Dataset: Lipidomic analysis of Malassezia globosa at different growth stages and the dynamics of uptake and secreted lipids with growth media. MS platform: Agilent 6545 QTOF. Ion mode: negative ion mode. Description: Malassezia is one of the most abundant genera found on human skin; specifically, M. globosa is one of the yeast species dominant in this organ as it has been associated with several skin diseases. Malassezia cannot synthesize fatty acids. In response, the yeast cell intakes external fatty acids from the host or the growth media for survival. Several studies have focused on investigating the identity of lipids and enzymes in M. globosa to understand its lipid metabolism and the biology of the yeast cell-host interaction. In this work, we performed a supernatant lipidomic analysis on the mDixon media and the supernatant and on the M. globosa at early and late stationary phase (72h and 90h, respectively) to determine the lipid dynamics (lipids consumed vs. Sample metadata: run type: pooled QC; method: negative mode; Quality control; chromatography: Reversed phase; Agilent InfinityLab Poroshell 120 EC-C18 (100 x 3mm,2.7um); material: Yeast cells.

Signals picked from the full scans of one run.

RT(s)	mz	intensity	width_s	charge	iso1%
949	170.833	1.6e3	4	-	-
949	559.329	1.7e3	60	1	54
950	1123.217	1.4e3	5	1	79
950	192.016	1.1e3	4	-	-
951	658.397	1.2e3	7	-	-
951	104.001	1.2e3	8	-	-
952	206.015	1.5e3	3	-	-
952	657.395	1.9e3	7	-	-
953	1108.278	1.2e3	4	-	-
954	247.025	1.2e3	13	-	-
954	1107.279	1.1e3	4	-	-
955	459.315	1.6e3	6	-	-
955	161.004	1.2e3	14	-	-
955	128.999	1.4e3	4	-	-
956	207.010	1.2e3	15	-	-
956	145.049	1.0e3	7	-	-
957	159.022	1.1e3	9	-	-
957	174.024	1.5e3	1	-	-
957	429.304	1.2e3	24	-	-
957	501.308	1.1e3	5	-	-
957	104.021	1.0e3	3	-	-
959	558.332	1.5e3	12	-	-
960	529.323	1.1e3	15	-	-
960	235.023	1.1e3	21	-	-
962	173.010	1.1e3	5	-	-
963	558.327	1.1e3	2	-	-
964	112.007	1.4e3	4	-	-
965	247.025	1.4e3	9	-	-
965	134.894	1.1e3	8	-	-
965	626.550	1.2e3	4	-	-
968	235.022	1.2e3	3	-	-
970	517.321	1.5e3	48	-	-
970	532.321	1.3e3	3	-	-
970	234.026	1.5e3	3	-	-
972	639.537	1.1e3	5	1	53
972	249.021	2.3e3	12	-	-
973	160.009	1.6e3	5	-	-
973	613.522	1.1e3	6	-	-
973	415.323	1.2e3	2	-	-
975	529.323	1.1e3	30	-	-
975	335.014	1.2e3	3	-	-
975	129.000	1.7e3	14	-	-
978	217.035	1.2e3	3	-	-
979	1218.138	1.3e3	7	-	-
979	1220.135	1.4e3	6	1	67
981	1219.135	1.8e3	6	-	-
982	1063.253	1.8e3	5	1	86
982	146.012	2.1e3	6	-	-
983	968.005	3.2e3	57	-	-
983	247.024	1.3e3	15	-	-
983	177.017	1.3e3	10	-	-
984	132.013	1.8e3	11	-	-
985	247.062	1.4e3	15	-	-
985	246.065	1.2e3	4	-	-
985	429.303	1.6e3	5	1	30
986	161.005	1.2e3	11	-	-
987	257.938	1.1e3	3	-	-
988	245.029	1.1e3	22	-	-
989	1011.131	1.2e3	6	1	63
989	312.173	1.0e3	6	-	-
989	730.621	1.1e3	7	-	-
989	159.032	1.0e3	36	-	-
989	337.206	1.9e3	5	-	-
989	1009.132	1.2e3	6	-	-
990	118.996	1.1e3	22	-	-
990	247.023	1.0e3	2	-	-
991	186.007	2.0e3	6	-	-
991	265.149	1.3e3	7	-	-
991	1176.784	1.0e3	10	-	-
991	729.618	1.9e3	13	-	-
991	416.326	1.4e3	10	-	-
991	471.382	1.3e3	11	-	-
991	1010.132	1.2e3	8	-	-
991	202.003	1.1e3	5	-	-
992	1055.047	2.6e3	6	-	-
992	746.615	1.7e3	15	-	-
992	1146.099	1.3e3	4	1	83
992	1279.102	1.2e3	19	-	-
992	1175.778	1.1e3	13	-	-
992	415.322	1.4e3	11	-	-
992	1236.146	1.1e3	4	1	95
992	1087.128	1.2e3	4	1	63
993	1056.048	2.6e3	6	1	84
993	1027.869	1.1e3	6	-	-
993	219.028	1.5e3	4	-	-
993	1222.133	1.5e3	6	1	59
993	128.002	1.3e3	9	-	-
993	565.380	1.1e3	3	-	-
994	1058.046	1.8e3	6	1	71
994	501.304	1.2e3	3	-	-
994	879.125	1.2e3	4	-	-
994	445.320	1.1e3	7	-	-
994	132.923	2.7e3	18	-	-
995	207.011	1.1e3	6	-	-
995	877.126	1.8e3	5	-	-
995	949.165	1.9e3	5	1	84
995	787.076	1.2e3	5	-	-
996	878.127	1.5e3	4	-	-
996	162.007	1.1e3	6	-	-
996	461.331	1.2e3	12	-	-
996	788.077	1.2e3	5	-	-
997	516.325	3.3e3	160	-	-
997	234.026	1.5e3	4	-	-
997	502.325	1.1e3	10	-	-
998	656.518	1.5e3	5	-	-
998	231.014	1.1e3	3	-	-
998	754.516	1.1e3	5	-	-
998	726.504	2.7e3	5	-	-
999	755.515	1.6e3	4	1	63
999	248.024	1.6e3	6	-	-
999	472.315	1.1e3	6	-	-
1000	701.504	1.1e3	4	-	-
1000	182.987	1.1e3	1	-	-
1000	805.986	1.1e3	7	-	-
1000	297.048	2.0e3	4	-	-
1001	1342.316	1.3e3	5	-	-
1001	1227.301	1.2e3	3	1	108
1001	241.057	2.0e3	5	-	-
1001	1265.302	1.5e3	5	1	114
1001	1287.306	1.1e3	3	1	121
1001	1273.310	2.7e3	4	1	115
1001	149.009	2.6e3	4	-	-
1001	1343.314	2.3e3	5	1	108
1001	1276.307	2.0e3	5	1	78
1001	1272.309	1.1e3	4	-	-
1002	1289.303	2.1e3	4	1	85
1002	1247.311	1.6e3	3	1	116
1002	1358.311	1.4e3	5	1	122
1002	1240.281	1.1e3	4	1	71
1002	1373.307	1.1e3	5	1	77
1002	1329.300	1.0e3	6	1	128
1002	240.060	3.2e3	4	-	-
1002	1264.301	1.3e3	5	-	-
1002	167.038	1.1e3	4	-	-
1002	315.077	2.4e3	4	-	-
1003	1278.102	1.1e3	14	-	-
1003	1388.317	1.1e3	4	-	-
1003	326.189	1.1e3	19	-	-
1004	503.322	1.2e3	11	-	-
1004	461.330	1.6e3	2	-	-
1005	202.001	3.0e3	2	-	-
1005	218.014	1.1e3	8	-	-
1006	415.323	1.3e3	6	-	-
1007	490.315	1.0e3	6	-	-
1007	168.836	1.1e3	6	-	-
1008	995.080	1.3e3	2	1	57
1008	220.028	1.1e3	3	-	-
1009	1158.170	2.0e3	7	-	-
1009	1086.131	1.6e3	6	-	-
1009	246.065	1.4e3	13	-	-
1011	129.000	1.7e3	4	-	-
1011	176.020	1.1e3	12	-	-
1012	1160.297	1.3e3	5	1	76
1012	1254.300	1.1e3	4	-	-
1012	139.007	1.6e3	11	-	-
1012	1271.292	1.2e3	5	1	93
1012	1214.285	1.2e3	4	-	-
1013	1157.297	2.5e3	4	1	71
1013	1201.288	1.7e3	5	1	71
1013	132.867	1.6e3	2	-	-
1013	145.897	1.0e3	3	-	-
1013	1255.297	2.0e3	5	1	112
1013	1226.287	3.3e3	5	-	-
1013	501.324	1.6e3	4	-	-
1013	176.006	1.0e3	6	-	-
1013	1215.285	1.0e3	5	1	95
1014	1232.284	1.5e3	5	-	-
1015	125.900	1.3e3	3	-	-
1015	177.002	1.2e3	10	-	-
1015	182.989	1.1e3	12	-	-
1016	1199.238	1.4e3	5	1	54
1016	1197.237	1.2e3	6	-	-
1017	129.003	1.2e3	3	-	-
1017	1198.236	1.0e3	7	-	-
1018	104.997	2.5e3	6	-	-
1018	247.024	1.0e3	7	-	-
1018	279.030	1.1e3	3	-	-
1018	415.321	1.1e3	15	-	-
1019	133.009	2.7e3	7	-	-
1020	1056.046	1.0e3	4	1	93
1020	161.004	1.4e3	7	-	-
1020	159.022	1.2e3	16	-	-
1021	102.005	1.0e3	11	-	-
1021	206.014	1.2e3	5	-	-
1022	191.016	1.9e3	6	-	-
1022	116.928	1.5e3	9	-	-
1023	513.329	1.9e3	54	-	-
1023	246.026	1.2e3	10	-	-
1024	503.321	1.1e3	4	-	-
1024	996.080	2.0e3	7	-	-
1024	998.078	1.2e3	5	-	-
1024	248.969	1.1e3	2	-	-
1025	1157.169	2.0e3	17	1	97
1025	995.081	1.8e3	6	-	-
1025	234.026	1.2e3	17	-	-
1025	192.015	1.0e3	14	-	-
1025	1159.169	2.3e3	8	1	73
1025	1090.126	1.2e3	3	-	-
1025	1085.130	3.1e3	6	1	100
1025	461.331	1.1e3	13	-	-
1026	105.017	1.6e3	4	-	-
1026	997.079	1.5e3	6	-	-
1026	107.025	1.2e3	3	-	-
1028	149.005	1.5e3	5	-	-
1028	177.002	1.2e3	5	-	-
1029	201.022	2.2e3	4	-	-
1029	190.019	1.9e3	3	-	-
1029	429.304	1.8e3	29	-	-
1029	713.623	3.2e3	6	-	-
1029	265.148	1.4e3	2	-	-
1029	326.189	1.1e3	4	-	-
1030	443.319	1.3e3	2	-	-
1030	123.902	1.1e3	5	-	-
1030	147.009	2.3e3	7	-	-
1030	134.865	1.7e3	2	-	-
1030	255.234	1.1e3	3	-	-
1031	532.321	1.5e3	8	-	-
1031	714.625	1.7e3	6	-	-
1031	148.008	1.2e3	4	-	-
1032	505.318	1.1e3	6	-	-
1032	172.831	1.4e3	2	-	-
1033	461.330	1.3e3	5	-	-
1033	247.062	1.2e3	12	-	-
1034	955.971	1.4e3	15	-	-
1034	247.024	1.6e3	3	-	-
1034	176.020	1.0e3	10	-	-
1034	501.308	1.0e3	13	-	-
1034	128.002	1.3e3	7	-	-
1035	139.007	2.2e3	9	-	-
1035	490.319	1.1e3	23	-	-
1035	530.321	2.3e3	121	-	-
1035	118.996	1.3e3	6	-	-
1036	219.049	1.8e3	10	-	-
1037	143.901	2.6e3	6	-	-
1037	239.060	1.4e3	6	-	-
1037	1086.132	1.1e3	5	-	-
1037	231.013	1.0e3	11	-	-
1038	1027.162	1.9e3	11	-	-
1038	112.007	1.5e3	3	-	-
1039	160.008	1.3e3	6	-	-
1039	247.025	1.0e3	4	-	-
1040	207.010	1.4e3	7	-	-
1040	416.327	1.1e3	10	-	-
1040	1025.163	1.7e3	9	1	91
1041	529.322	1.2e3	15	-	-
1041	173.010	1.2e3	22	-	-
1041	104.001	1.2e3	5	-	-
1041	235.026	1.1e3	3	-	-
1043	1218.136	1.8e3	5	1	109
1043	1217.136	1.3e3	9	-	-
1044	461.332	1.1e3	9	-	-
1044	232.013	1.5e3	9	-	-
1045	560.330	1.2e3	7	-	-
1046	246.066	1.1e3	2	-	-
1047	529.322	1.2e3	11	-	-
1047	1137.271	1.7e3	6	-	-
1048	1139.270	1.5e3	5	-	-
1048	416.326	1.1e3	21	-	-
1048	129.021	1.9e3	3	-	-
1048	472.317	1.0e3	3	-	-
1049	177.017	1.1e3	2	-	-
1049	1138.271	1.6e3	6	-	-
1050	429.304	1.5e3	13	-	-
1050	1157.169	2.2e3	5	1	113
1051	1088.130	2.6e3	4	1	59
1051	995.080	2.5e3	5	1	85
1051	531.318	3.1e3	79	-	-
1051	202.999	1.0e3	5	-	-
1052	218.928	1.9e3	10	-	-
1053	415.322	1.4e3	21	-	-
1053	128.999	1.5e3	7	-	-
1054	116.929	1.6e3	3	-	-
1054	149.005	1.8e3	4	-	-
1054	206.015	1.2e3	6	-	-
1054	218.053	1.2e3	13	-	-
1055	113.003	2.1e3	3	-	-
1055	249.022	1.8e3	11	-	-
1055	142.925	1.2e3	6	-	-
1056	1350.326	2.1e3	4	-	-
1056	560.333	1.1e3	5	-	-
1057	149.009	2.8e3	5	-	-
1057	1347.327	2.7e3	5	1	98
1057	1436.327	1.4e3	4	1	70
1057	1362.325	1.4e3	4	1	111
1057	167.038	1.4e3	6	-	-
1057	1338.319	1.3e3	4	1	103
1057	461.330	1.3e3	10	-	-
1057	297.048	1.3e3	5	-	-
1057	1432.329	1.2e3	4	1	132
1057	1403.316	1.2e3	4	1	91
1057	1388.322	2.6e3	5	-	-
1057	240.060	2.5e3	5	-	-
1057	1417.333	1.9e3	5	1	115
1057	1351.325	1.6e3	4	1	56
1058	1322.328	2.1e3	4	1	78
1058	166.041	2.0e3	4	-	-
1058	1421.329	1.5e3	4	1	74
1058	241.058	1.3e3	4	-	-
1058	1321.328	1.3e3	5	-	-
1058	1365.321	1.3e3	4	-	-
1058	1408.324	1.3e3	4	1	62
1058	1302.320	1.2e3	4	-	-
1058	1435.329	1.7e3	4	-	-
1058	429.304	1.5e3	5	1	40
1059	638.595	3.1e3	4	-	-
1059	462.313	1.3e3	6	-	-
1060	219.029	1.6e3	7	-	-
1061	1026.164	1.1e3	8	-	-
1061	490.320	1.3e3	6	-	-
1062	145.049	1.4e3	4	-	-
1062	1025.163	1.1e3	6	-	-
1063	186.007	1.6e3	5	-	-
1063	134.895	1.2e3	6	-	-
1064	128.999	1.2e3	6	-	-
1064	217.013	1.1e3	7	-	-
1064	730.622	1.3e3	9	-	-
1065	187.004	1.9e3	6	-	-
1066	725.644	1.0e3	5	-	-
1066	1175.779	1.2e3	11	-	-
1067	713.622	1.3e3	7	-	-
1068	174.024	1.1e3	8	-	-
1068	445.318	1.3e3	14	-	-
1070	176.020	1.1e3	2	-	-
1070	207.011	1.5e3	6	-	-
1071	149.004	1.0e3	14	-	-
1072	1025.163	1.9e3	6	1	89
1073	1275.307	1.4e3	4	1	90
1073	160.008	1.3e3	5	-	-
1073	1231.316	2.2e3	4	1	110
1073	1289.303	1.2e3	5	1	85
1073	125.900	1.1e3	5	-	-
1074	1300.307	3.1e3	4	-	-
1074	1329.318	1.6e3	4	1	100
1074	128.002	1.1e3	9	-	-
1074	175.874	1.5e3	4	-	-
1076	457.320	1.2e3	2	-	-
1076	1176.784	1.0e3	8	-	-
1077	1271.256	1.4e3	5	1	99
1079	462.313	1.5e3	21	-	-
1080	104.001	1.4e3	2	-	-
1080	247.061	1.3e3	4	-	-
1080	177.002	1.1e3	10	-	-
1081	232.013	1.3e3	4	-	-
1082	1157.169	1.2e3	21	-	-
1083	1160.168	1.2e3	21	1	89
1084	665.553	1.4e3	4	-	-
1084	249.021	1.4e3	2	-	-
1084	1159.169	1.8e3	20	-	-
1084	116.928	1.6e3	4	-	-
1084	248.024	1.4e3	5	-	-
1085	175.003	3.1e3	12	-	-
1085	502.322	1.0e3	3	-	-
1086	170.833	1.4e3	7	-	-
1086	1217.136	2.4e3	9	-	-
1086	501.307	1.2e3	7	-	-
1086	255.233	1.2e3	8	-	-
1087	460.315	2.5e3	47	-	-
1087	742.536	1.2e3	4	1	68
1088	684.549	2.6e3	5	-	-
1088	782.548	1.9e3	6	-	-
1088	461.329	1.4e3	3	-	-
1088	728.539	1.1e3	4	-	-
1088	783.546	2.9e3	5	1	60
1088	741.536	1.3e3	6	-	-
1088	798.544	1.2e3	4	-	-
1088	729.535	1.7e3	5	-	-
1088	1221.134	1.6e3	6	-	-
1088	565.380	1.6e3	2	-	-
1088	799.542	1.6e3	7	1	67
1088	727.539	1.1e3	4	-	-
1088	713.540	1.1e3	4	1	53
1089	459.316	1.9e3	8	-	-
1089	702.537	1.3e3	5	-	-
1089	740.538	1.1e3	6	-	-
1089	490.318	1.1e3	13	-	-
1089	753.539	1.5e3	5	-	-
1089	128.999	1.4e3	14	-	-
1089	156.014	1.6e3	4	-	-
1089	825.628	1.0e3	8	-	-
1090	313.079	1.3e3	3	-	-
1090	125.899	1.2e3	2	-	-
1091	162.007	1.1e3	8	-	-
1092	234.026	1.3e3	11	-	-
1092	501.317	1.1e3	4	-	-
1092	118.997	1.4e3	2	-	-
1093	560.330	1.0e3	10	-	-
1094	148.007	1.5e3	7	-	-
1094	428.307	1.1e3	2	-	-
1095	132.923	2.8e3	15	-	-
1095	1280.100	1.1e3	7	-	-
1095	1278.102	1.1e3	22	-	-
1096	1011.874	2.7e3	5	1	74
1096	265.149	1.4e3	5	-	-
1097	461.330	1.2e3	12	-	-
1098	173.009	1.0e3	6	-	-
1098	142.925	1.4e3	3	-	-
1099	149.004	1.4e3	3	-	-
1100	246.065	1.3e3	6	-	-
1100	501.307	1.2e3	3	-	-
1101	129.021	2.1e3	2	-	-
